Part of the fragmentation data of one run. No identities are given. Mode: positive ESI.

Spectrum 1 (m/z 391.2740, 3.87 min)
389.193;10,
389.151;8,
374.228;16,
373.221;100,
357.200;9,
355.215;23,
277.218;10,
262.119;9,
246.137;9,
245.140;17,
233.081;8,
231.123;20,
218.107;7,
217.145;38,
213.112;16,
204.072;7,
203.124;8,
189.113;9,
175.090;10,
167.069;8,
157.084;9,
153.094;7,
139.073;16,
135.092;7,
133.103;11,
125.096;7,
95.051;11,
93.068;10

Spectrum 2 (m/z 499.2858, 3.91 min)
497.259;7,
490.356;5,
479.317;4,
461.278;6,
453.244;6,
449.741;5,
419.193;4,
399.231;10,
339.131;4,
337.104;9,
307.186;5,
288.133;5,
283.119;4,
278.212;4,
272.193;5,
265.053;4,
262.112;22,
261.109;100,
227.157;4,
163.108;4,
143.107;5,
139.074;4,
139.052;4,
135.083;4,
121.074;4,
120.094;4,
109.030;4,
107.053;5

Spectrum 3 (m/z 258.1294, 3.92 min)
249.146;16,
249.112;13,
246.095;13,
245.077;14,
240.134;14,
239.127;53,
238.234;13,
238.206;12,
229.218;16,
225.145;13,
224.111;16,
220.016;13,
213.210;12,
200.053;13,
197.008;16,
183.920;14,
183.102;13,
169.974;13,
164.079;21,
163.076;100,
141.092;11,
141.057;12,
135.046;11,
127.002;12,
121.100;11,
111.079;14,
105.033;79,
98.098;13

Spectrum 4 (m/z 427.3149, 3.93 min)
425.246;73,
425.207;70,
419.238;35,
411.272;49,
396.147;65,
395.134;51,
385.117;38,
380.107;35,
377.267;76,
294.192;39,
283.112;35,
279.168;35,
275.119;43,
253.135;34,
233.078;100,
227.129;35,
222.112;39,
219.159;43,
207.099;34,
193.117;34,
179.069;49,
171.103;37,
165.054;45,
132.052;34,
121.102;35,
119.084;37,
103.054;34,
97.029;38

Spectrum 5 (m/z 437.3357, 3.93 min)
435.267;100,
435.239;79,
401.255;33,
399.208;22,
371.091;21,
355.156;23,
341.215;22,
337.218;23,
307.172;24,
283.109;24,
278.146;21,
272.124;27,
239.011;23,
237.105;23,
228.134;21,
227.126;51,
211.128;23,
209.107;21,
188.096;23,
183.095;26,
156.102;23,
135.083;22,
129.049;21,
127.996;25,
125.095;22,
118.045;23,
117.071;23,
95.090;21

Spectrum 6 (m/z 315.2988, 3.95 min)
313.161;11,
313.097;3,
302.271;3,
297.194;3,
277.189;4,
273.105;3,
253.180;3,
228.103;4,
226.080;3,
213.202;16,
212.200;100,
208.142;3,
208.099;3,
201.990;3,
200.103;3,
178.998;3,
161.985;3,
151.064;4,
150.064;6,
149.059;63,
142.098;3,
137.891;3,
127.076;3,
123.117;3,
111.984;3,
107.046;3,
105.070;3,
105.032;22

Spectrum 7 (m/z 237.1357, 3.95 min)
230.080;3,
220.132;2,
219.146;4,
219.095;2,
201.079;3,
201.027;3,
197.130;2,
192.135;2,
192.091;2,
189.153;2,
177.008;2,
166.062;2,
164.077;7,
163.075;100,
151.039;2,
134.100;2,
123.044;2,
122.062;2,
117.090;2,
115.072;3,
106.040;4,
105.077;3,
105.034;44,
104.999;3,
79.902;2

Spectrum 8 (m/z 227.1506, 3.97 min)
225.102;100,
209.158;47,
207.139;53,
207.082;84,
205.036;84,
193.124;69,
191.185;59,
191.144;87,
191.103;66,
190.169;69,
189.025;100,
183.147;59,
180.098;72,
175.122;63,
171.108;56,
155.104;63,
151.112;63,
149.062;87,
141.118;75,
141.043;59,
123.080;69,
119.085;59,
113.066;59,
105.033;63

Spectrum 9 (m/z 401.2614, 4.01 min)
397.152;18,
386.241;19,
385.247;18,
385.164;18,
384.211;18,
383.208;24,
365.219;24,
301.100;21,
295.081;19,
245.139;26,
242.119;18,
238.093;21,
229.092;24,
228.133;30,
227.133;100,
213.112;66,
189.114;44,
171.102;40,
163.074;30,
157.085;64,
146.038;18,
136.120;19,
130.094;21,
119.087;19,
111.079;19,
109.074;18,
107.088;18,
96.086;17

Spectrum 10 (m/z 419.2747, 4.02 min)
417.223;14,
417.155;13,
402.220;55,
401.215;85,
383.207;28,
306.063;11,
302.144;11,
299.853;11,
297.101;14,
261.111;53,
249.112;11,
246.144;12,
245.138;100,
232.122;12,
231.123;76,
229.141;14,
228.131;15,
227.128;56,
214.116;21,
213.114;34,
195.095;10,
179.002;10,
171.103;19,
163.075;19,
157.086;13,
143.090;10,
120.017;10,
101.096;10

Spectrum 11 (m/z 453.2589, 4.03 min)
451.266;100,
437.256;18,
434.224;20,
433.257;15,
433.197;19,
414.253;13,
407.163;19,
337.091;13,
336.671;17,
336.168;15,
335.144;15,
334.140;13,
332.154;16,
323.143;16,
309.160;18,
285.150;18,
265.092;14,
263.182;13,
261.113;78,
227.132;25,
223.129;13,
212.975;13,
203.038;13,
187.146;13,
163.069;19,
161.060;13,
151.037;14,
131.949;16

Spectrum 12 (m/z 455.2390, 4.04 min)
453.358;29,
453.263;26,
453.211;84,
452.269;62,
435.253;30,
402.285;26,
375.220;30,
339.658;30,
337.668;28,
337.164;30,
334.693;29,
332.318;30,
313.107;28,
301.101;59,
300.170;26,
293.040;26,
283.926;28,
261.106;100,
216.144;33,
205.036;28,
180.945;28,
171.114;38,
165.064;43,
127.073;29,
109.099;29,
105.030;25,
98.058;29,
96.021;37

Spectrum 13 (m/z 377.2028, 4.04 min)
375.216;3,
359.257;2,
313.095;3,
295.085;7,
278.078;3,
277.073;10,
260.096;3,
259.105;7,
258.101;100,
215.022;2,
197.082;2,
197.011;4,
179.001;7,
160.989;5,
105.033;3

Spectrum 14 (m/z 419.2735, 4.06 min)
403.219;10,
402.223;37,
401.217;100,
387.236;40,
384.207;7,
383.206;27,
369.227;8,
284.100;5,
258.099;7,
247.146;7,
246.141;6,
245.136;41,
238.080;5,
232.122;9,
231.123;25,
228.130;14,
227.128;56,
217.141;7,
214.116;7,
213.111;43,
189.113;11,
171.101;12,
147.119;6,
143.107;7,
125.094;6,
100.120;5,
97.064;4,
93.067;6

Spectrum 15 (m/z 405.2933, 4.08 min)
389.231;5,
388.240;19,
387.238;81,
385.262;4,
370.238;6,
369.228;30,
313.191;4,
295.190;5,
288.124;3,
261.110;4,
246.139;8,
245.138;100,
236.078;3,
229.133;3,
228.129;5,
227.127;23,
219.149;4,
218.147;5,
217.144;76,
215.131;4,
189.112;15,
171.101;21,
155.106;3,
149.100;3,
125.096;11,
107.086;6,
105.068;3,
97.101;4

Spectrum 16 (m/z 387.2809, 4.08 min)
385.258;28,
369.226;100,
311.051;40,
295.184;21,
266.085;58,
258.099;36,
228.127;28,
227.128;18,
223.163;18,
217.074;20,
203.181;19,
202.108;20,
191.149;18,
190.131;20,
189.113;34,
181.081;33,
172.101;24,
171.101;60,
165.128;20,
162.065;19,
159.120;22,
153.057;19,
134.105;19,
130.983;18,
125.099;29,
107.086;18,
105.030;25,
93.046;23

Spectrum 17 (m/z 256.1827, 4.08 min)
239.128;5,
215.023;2,
197.082;6,
165.079;2,
164.079;14,
163.075;100,
160.990;3,
123.043;3,
118.094;2,
117.090;11,
105.033;31

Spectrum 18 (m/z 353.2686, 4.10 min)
351.210;100,
334.224;32,
333.236;52,
319.216;28,
317.183;28,
314.213;29,
309.011;32,
295.230;35,
293.081;32,
274.082;28,
266.129;32,
263.172;43,
260.220;29,
258.980;33,
258.101;64,
235.138;32,
233.156;29,
223.133;28,
180.079;36,
179.107;48,
176.152;35,
172.046;32,
156.115;35,
151.986;31,
150.149;28,
124.123;28,
109.103;33,
94.067;29

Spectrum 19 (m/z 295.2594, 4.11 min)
278.219;12,
277.215;100,
259.208;12,
250.226;6,
249.219;11,
241.199;10,
221.152;6,
179.143;15,
173.131;6,
171.103;16,
163.148;9,
161.135;6,
161.094;6,
151.111;22,
149.132;6,
147.115;8,
143.107;6,
139.114;6,
135.117;7,
135.082;6,
133.101;7,
125.095;13,
121.098;7,
120.993;6,
119.086;10,
111.080;9,
109.102;13,
95.046;9

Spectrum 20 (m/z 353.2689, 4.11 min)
351.214;100,
336.255;12,
335.195;12,
334.246;12,
334.214;12,
314.097;12,
294.240;12,
277.073;12,
259.204;16,
258.104;13,
254.837;12,
251.096;13,
240.076;14,
237.164;11,
231.106;12,
218.089;12,
195.092;14,
194.099;12,
181.119;12,
173.089;11,
147.087;13,
145.100;13,
122.109;14,
121.102;12,
119.072;11,
111.070;12,
107.081;11,
92.975;13

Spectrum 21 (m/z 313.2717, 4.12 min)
296.217;10,
295.227;41,
278.215;10,
277.216;31,
275.202;12,
275.148;8,
275.054;8,
259.204;8,
241.197;14,
225.085;9,
213.187;9,
181.121;8,
176.073;10,
175.147;10,
170.124;8,
166.134;8,
163.110;11,
161.132;14,
155.107;14,
151.111;12,
149.134;14,
149.059;100,
147.118;13,
140.121;10,
133.102;12,
125.096;29,
121.100;8,
105.032;24

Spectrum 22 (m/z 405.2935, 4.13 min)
390.247;5,
389.249;5,
388.241;31,
387.238;100,
387.157;3,
385.224;5,
370.235;6,
369.226;32,
368.243;3,
367.238;3,
293.207;4,
287.178;4,
285.168;3,
277.181;4,
246.143;6,
245.138;39,
229.141;5,
228.132;5,
227.128;30,
218.143;4,
217.144;20,
209.116;3,
199.133;4,
189.111;6,
171.100;16,
153.088;3,
125.096;5,
97.100;4

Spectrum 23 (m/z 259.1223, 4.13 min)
245.067;22,
243.151;26,
240.057;22,
239.115;34,
221.157;27,
219.029;26,
217.080;21,
195.178;28,
194.110;30,
186.937;23,
181.162;23,
177.008;23,
165.084;30,
164.079;45,
163.075;100,
161.060;30,
160.989;27,
152.116;27,
151.076;24,
150.059;27,
145.023;23,
141.071;27,
139.068;23,
137.096;23,
121.098;28,
117.002;24,
104.999;26,
87.071;28

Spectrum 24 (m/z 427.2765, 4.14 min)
425.216;100,
414.023;21,
408.244;24,
395.283;32,
395.238;21,
394.215;22,
374.188;20,
341.199;21,
309.137;20,
296.225;23,
279.132;23,
266.064;23,
265.094;21,
262.193;25,
261.103;37,
251.156;20,
249.152;21,
249.109;25,
239.075;22,
228.094;26,
227.127;33,
221.091;22,
211.131;20,
209.194;22,
199.064;29,
185.120;24,
160.992;23,
111.081;22

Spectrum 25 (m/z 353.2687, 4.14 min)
351.212;100,
351.176;53,
351.087;33,
337.222;30,
332.213;32,
324.152;32,
309.141;29,
296.225;32,
258.101;37,
257.740;38,
235.132;29,
223.178;34,
201.058;41,
197.073;27,
195.084;32,
185.128;32,
185.074;27,
177.003;29,
172.117;27,
167.070;32,
159.115;33,
149.096;38,
143.104;36,
139.113;30,
133.105;32,
129.071;29,
117.069;27,
107.083;29

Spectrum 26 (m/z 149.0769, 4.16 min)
147.047;11,
142.043;16,
123.866;11,
107.048;11,
106.037;27,
105.033;100,
103.075;11

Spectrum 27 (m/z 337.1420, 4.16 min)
335.216;100,
335.181;61,
298.165;23,
296.050;22,
295.090;23,
279.095;20,
277.120;22,
273.143;22,
270.120;22,
263.931;20,
261.096;20,
239.974;22,
223.136;37,
211.102;20,
197.114;19,
187.075;20,
185.079;20,
181.089;24,
181.049;20,
181.014;21,
180.074;28,
173.130;20,
157.065;21,
151.078;22,
147.121;19,
132.972;20,
131.060;19,
111.075;20

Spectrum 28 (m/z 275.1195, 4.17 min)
273.181;86,
273.125;75,
257.194;82,
257.127;100,
255.119;75,
252.130;96,
244.113;75,
243.154;71,
235.138;79,
227.131;71,
219.130;82,
213.094;82,
209.116;75,
209.073;89,
191.109;79,
182.123;71,
179.037;82,
165.087;86,
165.026;82,
157.050;82,
147.119;96,
146.098;100,
135.111;82,
130.040;75,
121.102;71,
109.062;68,
106.090;71,
105.064;68

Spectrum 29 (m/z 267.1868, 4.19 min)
265.139;60,
259.149;42,
253.024;42,
251.244;44,
249.145;100,
247.132;42,
235.126;47,
223.083;49,
218.118;42,
215.143;42,
209.208;42,
207.114;51,
198.851;45,
191.105;49,
189.135;42,
175.092;44,
173.054;42,
167.106;87,
165.089;49,
164.018;47,
163.077;42,
155.104;62,
153.128;44,
149.095;45,
149.058;71,
136.125;47,
123.115;42,
105.072;67

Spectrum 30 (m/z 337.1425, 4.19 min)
335.222;100,
335.136;54,
321.191;41,
320.159;34,
317.271;44,
317.211;36,
309.665;43,
306.340;38,
304.214;36,
292.153;39,
285.187;43,
239.974;38,
237.191;36,
231.115;34,
220.152;39,
214.749;34,
189.167;39,
183.085;46,
179.104;56,
164.964;43,
163.151;38,
153.833;34,
147.115;39,
133.036;41,
131.087;41,
127.078;36,
120.973;33,
109.059;33

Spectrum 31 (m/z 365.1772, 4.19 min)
363.255;97,
363.208;100,
363.179;45,
363.134;55,
361.259;40,
345.277;67,
345.127;41,
331.108;43,
311.203;41,
295.158;38,
295.090;64,
287.243;38,
283.162;40,
264.115;40,
245.151;41,
243.105;40,
227.074;41,
223.090;41,
222.053;47,
220.961;40,
204.077;36,
199.036;41,
195.125;43,
189.131;40,
165.158;41,
128.075;43,
123.117;57,
107.075;36

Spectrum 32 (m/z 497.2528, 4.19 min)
495.208;3,
494.314;3,
479.225;3,
463.305;3,
461.320;4,
448.275;3,
392.164;3,
379.278;5,
357.310;3,
334.173;3,
304.162;3,
289.132;4,
287.849;3,
265.145;3,
262.112;8,
261.109;100,
259.095;10,
241.132;3,
215.034;3,
191.111;3,
175.097;3,
165.088;3,
148.082;3,
143.107;7,
131.086;3,
125.093;3,
110.067;3,
97.066;3

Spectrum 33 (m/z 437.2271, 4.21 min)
435.270;15,
435.232;22,
434.263;5,
379.164;9,
378.161;18,
377.158;100,
359.248;5,
345.133;5,
338.677;5,
332.159;5,
317.139;22,
297.162;8,
295.155;12,
281.129;7,
243.162;5,
236.133;5,
235.131;18,
227.125;7,
195.097;5,
191.075;5,
183.142;5,
181.046;5,
137.080;5,
133.101;8,
123.084;5,
119.084;5,
111.049;5,
99.042;4

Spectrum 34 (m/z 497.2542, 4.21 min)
495.256;8,
495.154;4,
461.330;6,
437.181;7,
411.252;4,
396.120;4,
296.132;4,
293.233;7,
290.137;4,
262.113;14,
261.151;8,
261.109;100,
260.101;13,
259.094;49,
240.005;4,
217.083;4,
207.102;4,
183.147;4,
177.117;4,
163.075;4,
145.097;4,
132.981;4,
131.085;11,
127.078;5,
119.083;7,
117.069;6,
95.086;4,
92.055;5

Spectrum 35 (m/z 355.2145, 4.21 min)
353.227;21,
353.193;7,
327.123;10,
321.209;7,
302.133;7,
297.105;8,
277.142;7,
259.173;8,
250.120;8,
236.138;26,
236.087;8,
235.133;100,
232.163;9,
229.134;13,
199.095;8,
191.078;8,
175.107;15,
169.089;7,
147.008;7,
146.067;7,
142.081;7,
135.076;7,
133.098;7,
131.137;8,
129.071;6,
125.100;7,
111.121;9,
105.068;7

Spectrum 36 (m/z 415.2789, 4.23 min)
398.231;9,
397.222;35,
379.259;10,
379.216;12,
323.837;9,
299.167;9,
297.108;8,
295.166;9,
272.071;8,
261.109;12,
245.134;10,
241.072;8,
228.127;30,
227.127;100,
191.100;8,
190.115;11,
189.112;41,
175.110;12,
173.109;8,
172.107;24,
171.101;80,
163.077;8,
153.089;11,
151.029;7,
128.916;8,
125.095;75,
107.085;16,
91.052;8

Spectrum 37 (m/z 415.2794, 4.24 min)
413.195;8,
401.220;10,
398.222;11,
397.222;63,
379.207;12,
317.878;8,
273.102;9,
262.105;12,
261.108;32,
259.095;10,
233.112;12,
229.135;12,
228.127;18,
227.127;100,
217.146;8,
213.108;12,
193.124;10,
189.113;46,
187.116;7,
171.102;73,
153.090;16,
149.057;8,
146.118;7,
135.076;12,
133.098;8,
125.096;67,
107.085;30,
97.100;17

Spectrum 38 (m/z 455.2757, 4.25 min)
453.675;16,
453.290;19,
453.235;28,
452.274;21,
445.685;17,
421.261;17,
383.167;24,
361.210;17,
344.656;16,
320.165;19,
298.082;17,
283.169;17,
274.039;17,
250.114;18,
249.148;17,
245.134;24,
239.124;100,
227.126;21,
211.168;15,
211.097;36,
210.118;16,
201.109;17,
199.126;19,
197.150;19,
181.084;16,
177.011;19,
174.087;18,
127.040;16

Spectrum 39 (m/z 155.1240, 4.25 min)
145.014;4,
142.049;3,
141.073;3,
138.904;3,
138.101;3,
137.095;19,
134.054;4,
129.026;3,
128.111;3,
119.087;14,
113.062;4,
111.104;3,
110.104;14,
109.101;100,
107.088;6,
105.034;3,
100.986;3,
99.043;8,
95.084;11,
95.048;12,
93.069;3,
91.055;3

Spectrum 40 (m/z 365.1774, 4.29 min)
363.330;57,
363.195;97,
363.179;70,
347.178;100,
346.238;60,
326.091;60,
320.173;72,
309.207;65,
243.099;75,
235.104;60,
214.114;57,
211.090;57,
206.054;55,
204.228;68,
201.106;62,
194.135;65,
191.100;55,
187.111;57,
186.089;72,
183.099;57,
174.139;62,
153.067;68,
152.060;60,
151.069;57,
125.097;57,
123.128;60,
119.087;55,
107.088;60

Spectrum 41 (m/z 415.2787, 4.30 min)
413.194;5,
398.222;10,
397.220;40,
361.232;10,
296.103;5,
295.151;8,
264.118;6,
261.110;7,
245.139;16,
235.131;7,
228.127;17,
227.128;100,
227.056;5,
221.148;9,
209.156;9,
189.111;25,
177.116;5,
176.119;5,
173.107;8,
171.101;32,
153.089;16,
137.061;5,
129.105;5,
125.096;20,
117.068;9,
107.085;9,
97.102;8,
95.047;5

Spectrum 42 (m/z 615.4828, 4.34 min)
613.348;15,
613.300;13,
612.345;11,
600.358;12,
543.348;14,
491.306;11,
490.320;10,
489.311;65,
472.299;12,
471.298;14,
464.757;9,
433.260;12,
421.197;11,
364.209;39,
363.204;100,
346.201;12,
345.194;70,
328.186;18,
327.182;38,
307.196;13,
255.100;12,
238.098;11,
237.099;55,
234.812;10,
219.092;73,
201.080;43,
183.070;59,
179.014;9

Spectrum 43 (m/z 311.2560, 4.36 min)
294.215;37,
293.211;100,
291.196;21,
278.116;10,
277.216;14,
276.206;13,
275.198;27,
265.092;11,
247.204;14,
242.094;10,
177.125;34,
175.112;13,
171.120;15,
171.102;16,
160.119;10,
155.105;23,
145.116;16,
141.092;11,
139.109;12,
139.038;10,
137.098;10,
121.105;11,
119.086;10,
111.047;9,
108.086;10,
107.081;15,
107.049;15,
91.055;14

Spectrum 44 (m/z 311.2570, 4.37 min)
309.168;12,
294.220;15,
293.210;100,
293.174;9,
291.192;11,
277.212;17,
275.197;28,
265.213;10,
257.187;13,
219.136;10,
211.086;9,
205.120;10,
201.092;9,
189.113;9,
177.128;12,
173.127;9,
171.096;10,
165.087;10,
159.114;11,
157.050;13,
155.107;23,
151.110;12,
149.131;9,
147.117;13,
139.114;11,
121.101;10,
119.082;11,
117.056;9

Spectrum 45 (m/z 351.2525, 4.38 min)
349.197;100,
349.085;20,
339.182;17,
337.215;17,
334.206;20,
334.176;16,
331.192;16,
313.723;17,
298.069;17,
293.228;17,
281.115;19,
273.130;18,
255.094;19,
247.117;17,
225.089;17,
219.139;20,
199.059;16,
195.101;17,
193.123;23,
190.043;17,
190.007;16,
189.085;19,
181.079;18,
177.058;20,
175.072;17,
160.997;21,
109.100;18,
103.058;20

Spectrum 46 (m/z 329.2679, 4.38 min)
312.226;14,
311.225;26,
295.225;23,
294.210;27,
293.211;54,
291.193;12,
277.213;13,
277.179;16,
275.198;20,
275.168;10,
261.112;15,
256.114;10,
251.204;14,
249.159;10,
247.203;19,
201.064;9,
191.072;10,
181.081;10,
167.103;32,
157.122;20,
156.108;15,
151.109;9,
149.059;100,
139.114;22,
135.016;9,
109.103;18,
107.083;27,
105.032;31

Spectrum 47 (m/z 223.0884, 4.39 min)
223.089;15,
209.013;29,
208.032;25,
207.143;39,
207.032;100,
203.085;15,
200.067;15,
196.166;17,
196.110;14,
195.006;15,
192.002;14,
191.001;22,
189.014;15,
179.145;14,
175.091;17,
162.967;14,
149.098;16,
146.935;14,
138.986;13,
136.083;14,
135.080;35,
133.016;14,
125.100;15,
123.080;24,
117.007;18,
112.055;13,
95.086;14,
81.963;15

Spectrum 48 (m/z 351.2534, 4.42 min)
349.684;23,
349.197;100,
348.662;18,
324.216;19,
317.169;20,
317.138;21,
311.182;20,
309.102;18,
289.136;23,
286.111;22,
285.063;23,
271.118;26,
256.105;23,
251.083;20,
247.088;17,
245.089;22,
232.178;20,
221.118;23,
219.041;21,
215.148;18,
214.111;19,
207.097;36,
195.100;22,
165.091;22,
163.072;20,
131.081;18,
118.881;21,
76.991;17

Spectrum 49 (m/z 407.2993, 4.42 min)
405.221;57,
386.210;34,
371.240;40,
357.208;30,
326.257;37,
319.191;30,
295.188;30,
293.211;34,
257.143;31,
240.158;70,
231.097;29,
217.137;44,
215.157;34,
213.079;30,
209.156;52,
201.069;29,
190.114;29,
173.117;29,
159.100;29,
155.110;55,
143.107;29,
139.049;100,
127.114;31,
121.105;31,
121.038;30,
109.051;29,
99.930;31,
93.046;31

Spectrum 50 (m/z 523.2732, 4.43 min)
521.347;100,
521.270;44,
520.327;44,
507.490;41,
505.315;32,
480.978;31,
473.281;41,
407.278;33,
363.148;37,
335.148;33,
301.145;32,
297.160;32,
280.239;37,
271.190;36,
268.144;29,
267.207;29,
245.143;47,
241.158;33,
215.130;32,
205.979;29,
193.112;31,
163.067;32,
160.075;29,
155.100;36,
149.129;29,
129.070;35,
117.071;55,
105.072;35

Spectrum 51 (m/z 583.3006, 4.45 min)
581.336;69,
524.216;48,
523.210;51,
374.165;37,
349.193;48,
320.681;43,
309.189;40,
285.066;36,
267.162;76,
263.156;36,
239.054;37,
238.065;36,
221.131;37,
197.044;45,
188.110;40,
181.033;37,
168.105;54,
161.100;36,
159.114;52,
143.085;100,
133.084;76,
131.085;39,
128.060;69,
123.044;39,
117.074;40,
105.070;60,
97.068;40,
97.051;42

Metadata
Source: Homo sapiens
Instrument: maXis
Run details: material: skin swab
Dataset: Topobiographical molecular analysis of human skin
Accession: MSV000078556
